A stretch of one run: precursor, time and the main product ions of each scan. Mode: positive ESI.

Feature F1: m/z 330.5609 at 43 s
BEGIN PEAKS
86.096	0.05
98.976	0.05
128.050	0.15
146.060	1.00
147.063	0.07
165.034	0.06
172.042	0.05
174.040	0.14
183.044	0.75
184.007	0.23
185.988	0.08
192.050	0.75
196.039	0.04
202.018	0.17
203.997	0.25
220.029	0.21
222.008	0.20
230.041	0.05
238.038	0.14
240.021	0.07
264.018	0.06
285.997	0.08
END PEAKS

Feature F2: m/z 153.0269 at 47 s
BEGIN PEAKS
58.911	0.12
89.038	0.25
90.043	0.14
94.044	0.12
101.009	0.13
103.056	0.14
116.049	0.76
117.057	1.00
118.044	0.11
119.050	0.12
119.091	0.11
121.078	0.12
122.058	0.11
128.049	0.36
128.887	0.12
129.050	0.22
134.086	0.11
135.032	0.11
144.045	0.37
145.053	0.24
146.061	0.22
148.038	0.11
END PEAKS

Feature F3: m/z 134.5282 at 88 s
BEGIN PEAKS
77.036	0.05
94.040	0.08
94.054	0.11
98.995	0.08
107.050	1.00
109.020	0.10
115.966	0.08
116.932	0.06
119.038	0.09
120.028	0.11
122.966	0.08
124.976	0.10
128.062	0.07
END PEAKS

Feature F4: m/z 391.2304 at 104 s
BEGIN PEAKS
84.057	0.13
84.082	0.10
86.094	0.09
87.100	0.09
96.044	0.16
120.045	0.10
120.084	0.09
129.103	0.12
135.943	0.08
167.058	0.09
175.087	0.12
187.103	0.12
197.124	0.11
204.890	0.09
209.023	0.08
216.079	0.09
230.117	0.09
246.093	0.09
306.075	0.08
347.900	0.10
389.251	0.17
391.231	1.00
END PEAKS

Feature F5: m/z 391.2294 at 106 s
BEGIN PEAKS
86.099	0.09
107.049	0.08
118.091	0.07
120.079	0.13
132.080	0.12
136.088	0.08
173.007	0.07
196.063	0.07
196.091	0.08
205.089	0.07
215.087	0.07
221.067	0.07
228.055	0.07
229.070	0.07
275.062	0.08
312.089	0.07
329.180	0.11
330.898	0.07
343.365	0.07
354.885	0.10
389.248	0.22
391.230	1.00
END PEAKS

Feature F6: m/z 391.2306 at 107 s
BEGIN PEAKS
102.054	0.07
105.073	0.08
120.080	0.11
130.086	0.11
145.033	0.09
151.023	0.16
166.052	0.09
203.867	0.09
216.119	0.10
229.053	0.09
230.147	0.07
258.145	0.09
260.086	0.07
271.140	0.08
311.909	0.07
355.164	0.09
368.877	0.09
373.220	0.09
385.100	0.08
389.201	0.09
389.242	0.14
391.233	1.00
END PEAKS

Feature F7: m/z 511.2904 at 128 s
BEGIN PEAKS
62.947	0.15
112.113	0.16
129.138	0.34
135.159	0.16
189.086	0.17
248.011	0.13
311.083	0.16
354.093	0.18
366.134	0.17
368.147	0.23
368.962	0.17
382.050	0.16
388.890	0.13
393.352	0.15
402.851	0.14
435.956	0.15
437.197	0.29
438.200	0.18
448.131	0.15
494.269	0.16
495.273	0.14
511.291	1.00
END PEAKS

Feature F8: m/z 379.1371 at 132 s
BEGIN PEAKS
110.072	0.24
136.018	0.10
136.080	0.15
178.093	0.13
187.083	0.12
200.211	0.10
202.111	0.12
204.086	0.49
216.088	1.00
217.094	0.16
218.100	0.15
230.103	0.26
234.127	0.11
240.087	0.33
241.002	0.10
242.108	0.11
246.099	0.24
258.103	0.14
286.093	0.46
287.094	0.10
313.204	0.11
331.214	0.12
END PEAKS

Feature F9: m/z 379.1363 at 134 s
BEGIN PEAKS
136.075	0.08
167.083	0.08
188.079	0.06
204.090	0.09
216.088	1.00
216.135	0.07
217.094	0.11
217.140	0.06
218.101	0.15
227.084	0.07
230.106	0.06
240.091	0.21
241.094	0.18
242.109	0.15
246.102	0.19
255.099	0.10
258.099	0.18
283.092	0.06
286.094	0.24
287.099	0.06
313.202	0.06
377.171	0.07
END PEAKS

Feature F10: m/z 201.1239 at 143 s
BEGIN PEAKS
81.082	0.24
97.005	0.28
99.859	0.24
118.030	0.39
121.955	0.25
122.947	0.25
126.021	0.24
130.065	0.55
131.049	0.41
134.946	0.28
137.061	0.24
140.962	0.35
148.043	0.24
156.976	0.33
158.970	0.27
160.078	0.64
160.974	0.35
174.983	0.35
176.979	1.00
178.983	0.40
184.968	0.28
194.992	0.36
END PEAKS

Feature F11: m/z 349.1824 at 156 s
BEGIN PEAKS
78.093	0.06
104.073	0.07
110.068	0.08
116.110	0.10
120.080	0.17
129.103	0.07
130.064	0.10
133.067	0.06
138.054	0.07
155.017	0.09
156.076	0.08
196.061	0.06
198.074	0.06
201.092	0.09
207.115	0.11
209.051	0.08
211.069	0.07
211.095	0.06
245.059	0.07
283.101	0.07
291.135	0.08
349.183	1.00
END PEAKS

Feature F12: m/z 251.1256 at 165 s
BEGIN PEAKS
83.055	0.12
107.049	0.33
109.007	0.12
113.012	0.15
120.080	0.24
131.090	0.12
133.971	0.12
134.942	0.18
137.061	0.19
140.046	0.13
143.081	0.19
145.025	0.17
156.976	0.16
159.030	0.20
169.053	0.12
173.010	0.14
177.110	0.15
187.034	0.12
198.933	0.37
209.031	0.12
216.943	0.46
234.951	1.00
END PEAKS

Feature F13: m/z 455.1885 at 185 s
BEGIN PEAKS
98.097	0.06
110.073	0.07
120.083	0.08
121.067	0.07
136.075	0.22
147.063	0.07
157.074	0.08
169.133	0.10
174.114	0.08
178.087	0.11
181.063	0.06
193.099	0.08
200.126	0.09
230.156	0.06
233.089	0.08
239.046	0.07
239.090	1.00
239.129	0.10
240.092	0.13
259.099	0.07
285.121	0.07
325.104	0.09
END PEAKS

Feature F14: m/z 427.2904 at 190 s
BEGIN PEAKS
110.068	0.16
116.069	0.15
132.103	0.15
160.076	0.14
173.130	0.16
175.105	0.14
176.100	0.15
177.057	0.13
181.057	0.14
197.126	0.15
213.161	0.18
215.140	1.00
229.158	0.19
251.156	0.14
259.095	0.38
274.087	0.24
281.138	0.14
287.047	0.18
288.120	0.15
302.081	0.16
303.086	0.19
361.093	0.14
END PEAKS

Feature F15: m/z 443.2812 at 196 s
BEGIN PEAKS
86.095	0.12
96.081	0.07
101.068	0.07
105.072	0.09
107.049	0.07
110.068	0.07
116.069	0.20
120.077	0.07
142.121	0.07
143.117	0.11
144.076	0.07
147.045	0.15
157.133	0.10
187.143	1.00
188.150	0.13
206.117	0.25
215.138	0.21
229.152	0.30
249.125	0.07
261.098	0.07
277.191	0.07
294.215	0.10
END PEAKS

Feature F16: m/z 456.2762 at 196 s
BEGIN PEAKS
98.059	0.28
116.067	0.30
141.102	0.45
171.080	0.23
175.072	0.28
186.123	0.36
189.089	0.30
201.054	0.32
201.123	0.23
229.115	0.24
229.154	1.00
246.074	0.67
259.095	0.60
264.119	0.50
270.179	0.22
288.121	0.31
305.149	0.23
323.087	0.40
422.156	0.43
423.171	0.24
439.180	0.28
456.282	0.24
END PEAKS

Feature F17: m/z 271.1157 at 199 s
BEGIN PEAKS
86.096	0.13
93.069	0.20
96.013	0.13
110.070	0.22
110.095	0.14
121.102	0.13
121.965	0.18
123.050	0.12
123.083	0.19
128.065	0.13
129.049	0.14
131.084	0.13
133.075	0.13
139.034	0.12
172.085	0.14
173.130	0.12
174.023	0.17
215.148	0.12
224.125	0.12
230.240	0.14
246.009	0.12
271.113	1.00
END PEAKS

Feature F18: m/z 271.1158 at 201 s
BEGIN PEAKS
84.079	0.20
105.069	0.25
107.049	0.21
110.072	0.15
120.077	0.21
128.062	0.15
134.059	0.16
144.044	0.47
150.071	0.34
155.065	0.16
156.016	0.19
161.075	0.14
162.056	1.00
163.059	0.16
183.078	0.16
186.127	0.21
201.978	0.14
211.010	0.15
213.164	0.15
227.182	0.19
231.088	0.18
271.112	0.16
END PEAKS

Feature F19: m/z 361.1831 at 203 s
BEGIN PEAKS
91.059	0.05
95.049	0.07
120.080	0.14
125.092	0.05
137.061	0.17
142.065	0.08
167.043	0.05
167.070	0.05
171.080	0.05
175.087	0.05
196.060	0.10
197.095	0.05
213.122	0.05
245.102	0.08
252.117	0.05
265.113	0.07
275.122	0.05
289.163	1.00
290.165	0.10
357.002	0.05
359.202	0.07
361.183	0.57
END PEAKS

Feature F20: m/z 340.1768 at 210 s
BEGIN PEAKS
107.085	0.57
112.110	0.67
116.069	0.76
120.082	1.00
121.071	0.68
133.099	0.87
147.045	0.53
152.103	0.57
163.087	0.55
166.050	0.56
172.023	0.51
190.051	0.50
224.021	0.74
225.077	0.67
225.127	0.57
228.103	0.52
236.098	0.61
248.041	0.75
263.063	0.56
265.090	0.91
275.085	0.59
283.088	0.60
END PEAKS

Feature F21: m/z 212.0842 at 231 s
BEGIN PEAKS
89.074	0.10
107.050	0.97
121.065	0.26
145.065	0.13
148.076	0.24
149.062	0.18
157.002	0.12
157.017	0.12
160.076	0.16
184.997	0.20
186.023	0.49
187.007	0.74
188.012	0.20
188.043	0.13
189.022	0.11
193.021	0.11
202.122	0.11
203.004	0.15
203.080	0.20
204.034	0.56
205.018	1.00
206.023	0.11
END PEAKS

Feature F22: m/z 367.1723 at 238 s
BEGIN PEAKS
93.065	0.18
107.083	0.18
112.109	0.23
116.067	0.18
120.082	0.27
143.086	0.16
146.033	0.16
157.102	0.20
159.116	0.17
167.068	0.19
193.100	0.14
203.144	0.14
262.059	0.17
265.082	0.16
277.102	0.15
287.033	0.24
291.066	0.26
308.066	0.21
315.226	0.15
319.059	0.20
365.194	0.19
367.173	1.00
END PEAKS

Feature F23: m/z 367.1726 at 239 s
BEGIN PEAKS
133.061	0.56
154.021	0.57
158.069	0.54
159.115	0.82
160.077	0.53
165.088	0.61
168.059	0.54
181.057	0.73
190.089	0.53
234.110	0.62
239.074	0.56
265.063	0.56
271.114	0.56
277.091	0.58
279.061	1.00
283.216	0.73
287.029	0.84
290.061	0.65
329.141	0.54
349.207	0.67
361.121	0.54
365.201	0.53
END PEAKS

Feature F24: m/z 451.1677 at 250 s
BEGIN PEAKS
120.080	0.21
144.062	0.20
156.076	0.24
171.115	0.22
211.062	0.25
224.119	0.20
229.075	0.34
247.087	0.30
253.088	0.22
269.103	0.22
271.120	0.25
305.190	0.21
333.173	0.54
351.059	0.24
351.186	0.65
352.187	0.20
369.065	1.00
369.196	0.43
370.192	0.19
387.075	0.94
388.075	0.23
433.150	0.32
END PEAKS

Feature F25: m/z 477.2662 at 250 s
BEGIN PEAKS
135.116	0.05
187.142	0.05
211.064	0.06
229.076	0.05
247.085	0.06
253.110	0.07
254.085	0.05
255.092	0.06
333.171	0.09
351.184	0.21
352.187	0.09
369.073	0.05
369.193	0.09
370.203	0.07
387.211	0.06
405.245	1.00
406.249	0.32
407.251	0.07
419.263	0.05
451.164	0.08
475.275	0.06
477.267	0.92
END PEAKS

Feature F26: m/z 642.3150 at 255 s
BEGIN PEAKS
107.049	0.01
110.070	0.02
120.080	0.01
137.060	0.01
175.074	0.01
199.058	0.01
223.153	0.02
244.105	0.01
273.131	0.01
287.130	0.01
327.125	0.01
351.186	0.01
367.169	0.01
387.167	0.01
425.209	0.01
519.254	0.01
596.190	0.01
627.280	0.02
639.410	0.02
640.373	0.01
640.433	0.01
642.316	1.00
END PEAKS

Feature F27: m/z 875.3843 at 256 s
BEGIN PEAKS
137.057	0.01
175.074	0.01
177.056	0.02
250.142	0.01
267.171	0.02
296.086	0.01
307.167	0.01
349.150	0.01
373.176	0.01
384.141	0.01
395.140	0.01
405.077	0.01
446.185	0.01
506.157	0.01
586.170	0.01
589.237	0.01
691.384	0.01
737.296	0.01
857.356	0.01
860.355	0.01
873.367	0.03
875.385	1.00
END PEAKS

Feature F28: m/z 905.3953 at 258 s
BEGIN PEAKS
905.396	1.00
905.572	0.01
END PEAKS

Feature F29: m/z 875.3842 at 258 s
BEGIN PEAKS
116.071	0.03
137.059	0.06
152.071	0.04
164.066	0.03
177.054	0.04
181.044	0.03
183.065	0.03
187.108	0.03
218.107	0.03
244.129	0.03
267.172	0.03
291.147	0.03
293.148	0.04
301.116	0.04
461.037	0.03
493.241	0.03
684.540	0.03
796.242	0.03
855.351	0.03
871.429	0.03
873.373	0.14
875.384	1.00
END PEAKS

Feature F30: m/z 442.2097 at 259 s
BEGIN PEAKS
107.050	0.08
116.069	0.07
137.060	1.00
138.064	0.22
145.030	0.11
179.070	0.11
201.057	0.24
250.143	0.34
251.152	0.11
256.062	0.14
263.072	0.08
265.084	0.09
267.171	0.26
291.065	0.12
297.119	0.09
298.109	0.09
323.091	0.71
324.094	0.23
325.104	0.09
422.162	0.13
439.187	0.19
440.183	0.10
END PEAKS

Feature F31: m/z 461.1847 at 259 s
BEGIN PEAKS
98.060	0.23
107.085	0.23
137.061	0.38
139.112	0.23
175.145	0.27
215.137	0.22
231.131	0.33
251.147	0.33
275.088	0.26
289.145	0.23
303.094	0.27
308.057	0.26
337.111	0.23
347.166	0.23
364.140	0.29
369.193	0.28
373.143	0.24
384.156	0.40
393.158	0.51
459.232	0.24
459.283	0.49
461.184	1.00
END PEAKS

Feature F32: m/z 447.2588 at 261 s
BEGIN PEAKS
116.068	0.03
119.088	0.03
123.043	0.03
124.078	0.04
127.041	0.03
134.102	0.06
137.044	0.03
142.087	0.06
145.100	0.04
203.147	0.03
253.193	0.03
293.212	0.03
317.194	0.03
337.256	0.03
351.185	0.05
369.198	0.03
375.236	1.00
376.239	0.21
377.237	0.04
395.288	0.04
445.265	0.05
447.258	0.69
END PEAKS

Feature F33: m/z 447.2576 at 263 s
BEGIN PEAKS
121.039	0.02
136.062	0.06
137.044	0.08
137.059	0.03
145.101	0.03
149.056	0.03
155.086	0.03
159.120	0.04
160.099	0.03
177.058	0.04
189.087	0.02
209.132	0.02
266.084	0.03
273.110	0.02
278.035	0.02
317.190	0.04
375.236	1.00
376.238	0.19
377.240	0.05
428.343	0.03
445.258	0.04
447.258	0.76
END PEAKS

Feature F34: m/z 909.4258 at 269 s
BEGIN PEAKS
84.082	0.05
138.084	0.04
177.056	0.04
178.056	0.03
199.152	0.03
205.046	0.05
258.115	0.04
352.169	0.04
355.082	0.05
391.206	0.05
506.227	0.05
515.281	0.04
564.249	0.04
639.195	0.05
643.260	0.05
705.254	0.04
761.655	0.04
905.391	0.06
906.393	0.07
907.302	0.05
907.395	0.04
909.426	1.00
END PEAKS

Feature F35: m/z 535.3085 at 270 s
BEGIN PEAKS
128.070	0.04
137.058	0.04
145.027	0.03
146.095	0.05
147.042	0.03
159.079	0.03
167.071	0.04
182.044	0.03
208.124	0.04
209.128	0.03
243.081	0.05
255.156	0.04
323.100	0.03
339.141	0.03
463.287	0.67
464.292	0.17
465.287	0.04
477.298	0.03
480.345	0.03
533.304	0.04
533.382	0.04
535.308	1.00
END PEAKS

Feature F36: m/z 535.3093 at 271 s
BEGIN PEAKS
120.083	0.04
145.027	0.03
147.120	0.03
175.040	0.03
189.120	0.03
213.167	0.04
255.112	0.03
256.085	0.03
263.143	0.03
274.186	0.03
303.129	0.03
344.238	0.03
370.147	0.03
451.169	0.03
463.126	0.03
463.287	0.64
464.290	0.19
465.259	0.04
481.249	0.05
482.249	0.03
533.384	0.09
535.309	1.00
END PEAKS

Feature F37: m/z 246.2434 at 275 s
BEGIN PEAKS
86.059	0.12
95.086	0.13
106.085	0.29
107.079	0.11
112.991	0.11
115.039	0.11
133.098	0.11
135.041	0.12
142.048	0.15
143.083	0.12
144.093	0.19
145.065	0.11
163.077	0.17
171.031	0.18
176.896	0.11
194.905	0.13
200.093	0.11
203.141	0.12
228.234	0.25
228.281	0.11
240.074	0.12
246.240	1.00
END PEAKS

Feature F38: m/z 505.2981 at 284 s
BEGIN PEAKS
107.086	0.03
119.084	0.03
137.062	0.03
145.102	0.03
163.038	0.03
185.133	0.02
213.129	0.03
259.156	0.03
317.190	0.03
355.263	0.03
373.265	0.03
395.247	0.02
427.191	0.03
433.277	0.77
433.345	0.04
434.279	0.25
435.280	0.05
479.235	0.04
502.339	0.03
503.291	0.03
503.327	0.03
505.299	1.00
END PEAKS

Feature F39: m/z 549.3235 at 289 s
BEGIN PEAKS
95.088	0.04
120.082	0.05
133.104	0.06
159.045	0.05
196.080	0.04
219.073	0.06
222.076	0.04
293.212	0.04
355.231	0.04
409.244	0.04
427.193	0.05
430.300	0.06
445.199	0.04
465.243	0.04
477.304	0.26
478.306	0.10
491.279	0.04
491.317	0.10
511.349	0.06
546.344	0.05
547.358	0.24
549.325	1.00
END PEAKS

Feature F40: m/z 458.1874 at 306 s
BEGIN PEAKS
110.977	0.03
135.081	0.05
135.114	0.05
163.112	0.04
251.142	0.04
255.095	0.03
310.108	0.04
317.178	0.42
318.183	0.13
329.877	0.03
331.131	0.04
333.153	0.03
335.189	1.00
336.192	0.24
337.193	0.05
338.185	0.03
351.156	0.04
353.197	0.52
354.203	0.12
356.187	0.03
369.187	0.03
425.090	0.03
END PEAKS

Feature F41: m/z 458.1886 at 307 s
BEGIN PEAKS
95.088	0.04
135.082	0.03
145.106	0.05
175.075	0.03
206.090	0.04
215.110	0.03
227.178	0.04
267.161	0.04
317.179	0.50
318.181	0.10
319.182	0.04
331.136	0.04
334.153	0.03
335.190	1.00
336.193	0.19
337.196	0.06
344.252	0.03
351.177	0.05
353.200	0.43
354.202	0.10
355.253	0.03
424.335	0.04
END PEAKS

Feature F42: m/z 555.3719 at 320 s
BEGIN PEAKS
103.075	0.12
120.081	0.10
131.071	0.34
142.937	0.07
166.086	0.10
189.108	0.09
194.120	0.08
195.140	0.10
221.153	0.10
259.090	0.08
270.087	0.08
275.069	0.08
277.086	0.11
278.091	0.09
355.255	0.09
358.281	0.08
411.229	0.09
455.313	1.00
456.314	0.33
511.345	0.07
541.364	0.09
552.306	0.08
END PEAKS

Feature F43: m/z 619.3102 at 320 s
BEGIN PEAKS
149.948	0.15
155.071	0.19
162.057	0.16
163.056	0.19
230.041	0.48
289.939	0.17
386.228	0.17
393.972	0.24
415.970	0.16
455.983	0.19
457.976	0.15
475.992	0.14
477.254	0.14
477.983	0.32
504.244	0.18
522.167	0.14
522.260	0.27
540.006	0.53
549.361	0.42
558.013	0.29
601.306	0.16
619.310	1.00
END PEAKS

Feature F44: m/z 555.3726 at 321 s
BEGIN PEAKS
95.083	0.13
117.094	0.23
120.081	0.24
131.069	0.84
132.075	0.21
133.100	0.16
147.043	0.13
159.116	0.13
166.087	0.38
190.122	0.15
213.163	0.16
225.164	0.15
247.150	0.13
277.089	0.61
278.107	0.18
291.190	0.12
334.101	0.17
357.280	0.12
455.312	1.00
456.315	0.31
541.352	0.12
553.251	0.13
END PEAKS

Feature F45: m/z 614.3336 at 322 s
BEGIN PEAKS
81.071	0.07
98.983	0.06
131.124	0.06
134.062	0.12
139.111	0.09
142.079	0.06
146.069	0.06
161.057	0.07
162.056	1.00
163.060	0.18
195.121	0.09
206.046	0.19
224.054	0.06
355.263	0.08
356.270	0.06
431.276	0.08
454.262	0.07
471.284	0.10
473.275	0.06
490.291	0.08
570.234	0.07
575.316	0.07
END PEAKS

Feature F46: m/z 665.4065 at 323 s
BEGIN PEAKS
123.006	0.03
131.053	0.03
177.053	0.06
364.117	0.03
454.270	0.03
460.158	0.04
471.280	0.05
472.276	0.03
477.297	0.05
477.360	0.03
489.291	0.05
498.201	0.03
505.080	0.03
551.244	0.04
569.245	0.06
572.248	0.06
587.252	0.04
589.258	0.04
593.387	0.15
594.393	0.05
629.688	0.03
665.406	1.00
END PEAKS

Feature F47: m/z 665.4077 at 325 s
BEGIN PEAKS
177.126	0.05
187.147	0.04
252.215	0.03
317.153	0.03
353.236	0.03
362.268	0.03
376.180	0.03
382.254	0.03
410.701	0.03
414.732	0.03
471.277	0.05
489.284	0.03
514.307	0.03
526.620	0.03
533.223	0.04
584.173	0.03
587.259	0.03
593.385	0.17
594.384	0.06
663.362	0.05
663.406	0.03
665.406	1.00
END PEAKS

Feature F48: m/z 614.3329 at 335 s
BEGIN PEAKS
105.067	0.03
108.090	0.03
120.083	0.04
121.106	0.03
144.044	0.04
162.055	1.00
163.059	0.08
164.041	0.03
164.061	0.03
177.060	0.03
199.147	0.03
206.046	0.31
207.051	0.06
213.163	0.03
224.052	0.10
229.160	0.04
245.151	0.04
249.164	0.04
273.191	0.03
309.262	0.03
355.263	0.28
356.266	0.06
END PEAKS

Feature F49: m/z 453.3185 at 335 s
BEGIN PEAKS
101.878	0.08
106.067	0.07
107.050	0.07
137.156	0.09
138.128	0.07
149.141	0.08
151.075	0.09
173.137	0.07
177.056	0.10
186.103	0.07
191.146	0.07
231.929	0.07
256.180	0.07
317.964	0.07
333.037	0.08
374.862	0.07
391.340	0.11
413.266	0.14
414.254	0.09
419.295	0.08
451.262	0.08
453.317	1.00
END PEAKS

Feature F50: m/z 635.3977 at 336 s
BEGIN PEAKS
162.055	0.03
246.038	1.00
247.041	0.13
337.245	0.02
353.201	0.04
355.268	0.02
413.265	0.12
414.272	0.03
563.375	0.25
564.380	0.09
565.376	0.03
635.397	0.69
END PEAKS

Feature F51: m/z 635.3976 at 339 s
BEGIN PEAKS
246.036	0.08
247.039	0.02
371.208	0.01
413.270	0.02
443.251	0.01
563.376	0.29
564.381	0.08
565.384	0.01
635.397	1.00
END PEAKS

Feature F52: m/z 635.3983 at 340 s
BEGIN PEAKS
246.038	0.07
247.039	0.01
413.262	0.01
443.264	0.01
505.337	0.01
563.377	0.37
564.379	0.12
565.378	0.03
635.398	1.00
END PEAKS

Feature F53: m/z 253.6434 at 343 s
BEGIN PEAKS
95.086	0.40
105.068	0.49
107.086	0.60
117.071	0.49
121.103	0.35
139.009	0.37
143.084	0.41
145.102	0.49
147.115	0.44
157.101	0.75
159.118	0.42
160.066	0.36
169.070	1.00
179.039	0.42
195.065	0.36
197.050	0.49
197.107	0.36
202.132	0.77
206.116	0.63
215.117	0.64
215.179	0.49
224.125	0.52
END PEAKS

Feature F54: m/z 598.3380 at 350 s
BEGIN PEAKS
119.086	0.02
128.050	0.02
145.099	0.04
146.060	1.00
147.065	0.09
147.118	0.02
153.091	0.02
159.117	0.02
162.055	0.05
190.050	0.23
191.053	0.03
199.148	0.05
208.060	0.12
227.147	0.03
245.154	0.04
247.171	0.02
259.170	0.02
319.243	0.02
355.264	0.38
356.267	0.08
373.270	0.03
END PEAKS

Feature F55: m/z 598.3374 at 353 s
BEGIN PEAKS
128.050	0.03
146.061	1.00
147.064	0.09
162.055	0.07
190.051	0.24
191.053	0.04
208.060	0.10
213.164	0.03
245.152	0.06
273.184	0.03
337.251	0.03
355.263	0.36
356.266	0.08
END PEAKS

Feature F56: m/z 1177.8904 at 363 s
BEGIN PEAKS
339.269	0.06
357.282	1.00
358.284	0.27
359.286	0.03
375.291	0.16
376.294	0.04
785.594	0.09
786.598	0.04
END PEAKS

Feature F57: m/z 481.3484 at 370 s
BEGIN PEAKS
109.104	0.04
136.120	0.03
149.098	0.11
150.138	0.03
177.124	0.03
189.131	0.03
201.054	0.03
202.120	0.03
223.937	0.03
251.086	0.03
306.280	0.29
307.280	0.08
308.282	0.05
312.125	0.04
317.093	0.04
345.128	0.04
435.244	0.03
436.265	0.03
437.264	0.23
437.321	0.04
438.268	0.06
481.349	1.00
END PEAKS

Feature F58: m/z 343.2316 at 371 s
BEGIN PEAKS
83.084	0.53
95.090	0.66
119.086	0.85
130.063	0.56
130.081	0.66
138.061	0.53
151.041	0.63
161.130	0.55
184.204	0.50
186.224	1.00
187.221	0.55
200.146	0.53
202.965	0.53
208.032	0.55
213.079	0.66
238.927	0.60
265.151	0.58
266.103	0.51
269.101	0.53
273.163	0.56
282.093	0.52
335.192	0.97
END PEAKS

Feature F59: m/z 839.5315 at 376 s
BEGIN PEAKS
105.066	0.04
119.084	0.04
230.143	0.04
293.212	0.04
357.284	0.06
395.293	0.05
411.205	0.07
415.315	0.07
439.261	0.04
448.195	0.06
449.278	0.05
493.980	0.06
498.741	0.06
504.012	0.05
563.233	0.05
632.859	0.05
662.432	0.05
736.674	0.05
767.489	0.05
819.575	0.05
821.477	0.05
839.529	1.00
END PEAKS

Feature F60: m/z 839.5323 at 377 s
BEGIN PEAKS
132.986	0.07
175.108	0.09
229.152	0.08
261.177	0.08
286.211	0.07
306.144	0.07
318.215	0.09
320.208	0.07
331.169	0.08
357.277	0.09
363.196	0.08
466.657	0.09
508.534	0.07
527.487	0.07
548.474	0.07
581.491	0.07
594.491	0.08
600.122	0.08
650.745	0.07
655.788	0.08
706.753	0.08
839.538	1.00
END PEAKS

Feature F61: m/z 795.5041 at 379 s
BEGIN PEAKS
135.117	0.03
215.128	0.04
226.028	0.03
258.192	0.03
275.128	0.03
305.251	0.04
317.199	0.03
321.091	0.03
331.190	0.04
390.707	0.04
438.200	0.05
447.240	0.03
487.859	0.03
528.136	0.04
550.796	0.03
556.268	0.03
588.265	0.03
598.074	0.04
618.281	0.03
658.989	0.04
706.537	0.04
795.508	1.00
END PEAKS

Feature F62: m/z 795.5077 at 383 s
BEGIN PEAKS
118.076	0.10
150.135	0.08
164.884	0.08
177.129	0.08
180.104	0.13
203.107	0.09
240.854	0.08
301.167	0.09
325.125	0.08
337.087	0.09
337.200	0.08
337.770	0.08
361.236	0.08
362.113	0.09
405.285	0.08
577.758	0.08
611.253	0.08
625.268	0.20
671.669	0.09
793.471	0.10
793.539	0.09
795.506	1.00
END PEAKS

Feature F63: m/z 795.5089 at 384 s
BEGIN PEAKS
107.087	0.16
120.078	0.14
158.962	0.26
180.101	0.30
187.102	0.14
197.131	0.16
242.121	0.15
295.364	0.15
327.208	0.25
345.091	0.14
355.213	0.15
355.269	0.14
381.178	0.16
443.015	0.16
479.304	0.15
485.788	0.18
526.292	0.16
595.166	0.17
664.427	0.15
749.872	0.15
779.504	0.16
795.507	1.00
END PEAKS

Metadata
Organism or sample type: Mus musculus
Acquired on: maXis
Sample: method: C18 reverse phase, positive ESI LC-MS/MS; treatment: pHMO in drinking water; time: day after treatment: d8; treatment stage: Post-treatment; material: feces
Keywords: Metabolomics
MassIVE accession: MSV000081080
